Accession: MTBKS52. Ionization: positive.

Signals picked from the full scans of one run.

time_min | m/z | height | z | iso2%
15.95 | 313.283 | 2.9e1 | - | -
15.95 | 716.705 | 2.2e1 | - | -
15.95 | 482.471 | 2.0e1 | - | -
15.95 | 103.959 | 2.0e1 | - | -
15.95 | 102.095 | 1.0e1 | - | -
15.96 | 522.510 | 4.8e1 | - | -
15.96 | 146.984 | 3.6e1 | - | -
15.96 | 567.563 | 3.4e1 | - | -
15.96 | 686.670 | 2.6e1 | - | -
15.96 | 714.676 | 2.2e1 | - | -
15.96 | 627.545 | 1.5e1 | - | -
15.96 | 112.094 | 1.5e1 | - | -
15.97 | 583.595 | 1.9e1 | - | -
15.97 | 718.713 | 1.7e1 | - | -
15.97 | 588.548 | 4.3e1 | - | -
15.97 | 614.575 | 3.7e1 | - | -
15.97 | 525.520 | 2.8e1 | - | -
15.97 | 654.611 | 2.7e1 | - | -
15.97 | 710.665 | 1.8e1 | - | -
15.97 | 584.619 | 1.6e1 | - | -
15.97 | 495.477 | 1.2e1 | - | -
15.97 | 157.086 | 1.1e1 | - | -
15.97 | 124.095 | 9.1e0 | - | -
15.98 | 624.650 | 3.8e1 | - | -
15.98 | 704.709 | 2.9e1 | - | -
15.98 | 514.548 | 2.0e1 | - | -
15.98 | 730.731 | 1.9e1 | - | -
15.98 | 395.227 | 8.1e0 | - | -
15.99 | 243.890 | 4.2e1 | - | -
15.99 | 621.613 | 3.6e1 | - | -
15.99 | 498.511 | 2.5e1 | - | -
15.99 | 661.640 | 2.2e1 | - | -
15.99 | 544.488 | 1.7e1 | - | -
15.99 | 472.492 | 7.5e0 | - | -
16.00 | 526.541 | 3.6e1 | - | -
16.00 | 581.594 | 3.4e1 | - | -
16.00 | 186.986 | 2.9e1 | - | -
16.00 | 657.623 | 2.2e1 | - | -
16.00 | 284.920 | 1.8e1 | - | -
16.00 | 729.705 | 1.0e1 | - | -
16.01 | 549.522 | 3.4e1 | - | -
16.01 | 678.694 | 3.3e1 | 1 | -
16.01 | 102.131 | 3.2e1 | - | -
16.01 | 539.541 | 3.1e1 | - | -
16.01 | 250.181 | 1.8e1 | - | -
16.02 | 619.599 | 3.5e1 | - | -
16.02 | 642.596 | 3.1e1 | - | -
16.02 | 635.642 | 3.1e1 | - | -
16.02 | 141.984 | 3.0e1 | - | -
16.02 | 547.506 | 2.7e1 | - | -
16.02 | 182.192 | 2.1e1 | - | -
16.02 | 703.691 | 1.9e1 | - | -
16.02 | 559.500 | 1.9e1 | - | -
16.02 | 687.662 | 1.2e1 | - | -
16.02 | 113.521 | 6.1e0 | - | -
16.02 | 619.610 | 3.6e1 | - | -
16.02 | 486.520 | 1.4e1 | - | -
16.02 | 507.477 | 1.1e1 | - | -
16.03 | 648.643 | 4.9e1 | - | -
16.03 | 579.566 | 4.1e1 | - | -
16.03 | 593.591 | 3.7e1 | - | -
16.03 | 617.587 | 3.6e1 | - | -
16.03 | 496.491 | 2.9e1 | - | -
16.03 | 727.704 | 9.8e0 | - | -
16.04 | 555.572 | 2.8e1 | - | -
16.04 | 561.517 | 2.5e1 | - | -
16.04 | 573.517 | 2.0e1 | - | -
16.04 | 705.715 | 1.6e1 | - | -
16.04 | 497.475 | 1.4e1 | - | -
16.04 | 715.667 | 1.1e1 | - | -
16.04 | 110.021 | 1.1e1 | - | -
16.04 | 751.514 | 6.1e0 | - | -
16.05 | 534.502 | 3.2e1 | - | -
16.05 | 668.603 | 2.3e1 | - | -
16.05 | 611.644 | 2.2e1 | - | -
16.05 | 452.420 | 1.5e1 | - | -
16.06 | 644.620 | 3.9e1 | - | -
16.06 | 565.544 | 3.7e1 | - | -
16.06 | 526.530 | 3.4e1 | - | -
16.06 | 656.630 | 3.2e1 | - | -
16.06 | 677.666 | 2.6e1 | - | -
16.06 | 103.962 | 2.4e1 | - | -
16.06 | 513.525 | 1.2e1 | - | -
16.06 | 741.695 | 1.0e1 | - | -
16.06 | 581.460 | 8.0e0 | - | -
16.07 | 631.597 | 2.7e1 | - | -
16.07 | 546.497 | 2.5e1 | - | -
16.07 | 675.651 | 2.4e1 | - | -
16.07 | 601.547 | 2.4e1 | - | -
16.07 | 575.545 | 2.2e1 | - | -
16.07 | 273.176 | 2.0e1 | - | -
16.08 | 561.505 | 2.9e1 | - | -
16.08 | 686.673 | 2.7e1 | - | -
16.08 | 645.614 | 2.4e1 | - | -
16.08 | 659.614 | 2.2e1 | - | -
16.08 | 223.995 | 2.0e1 | - | -
16.08 | 514.532 | 1.7e1 | - | -
16.08 | 673.656 | 1.7e1 | - | -
16.08 | 701.681 | 1.6e1 | - | -
16.08 | 215.128 | 1.4e1 | - | -
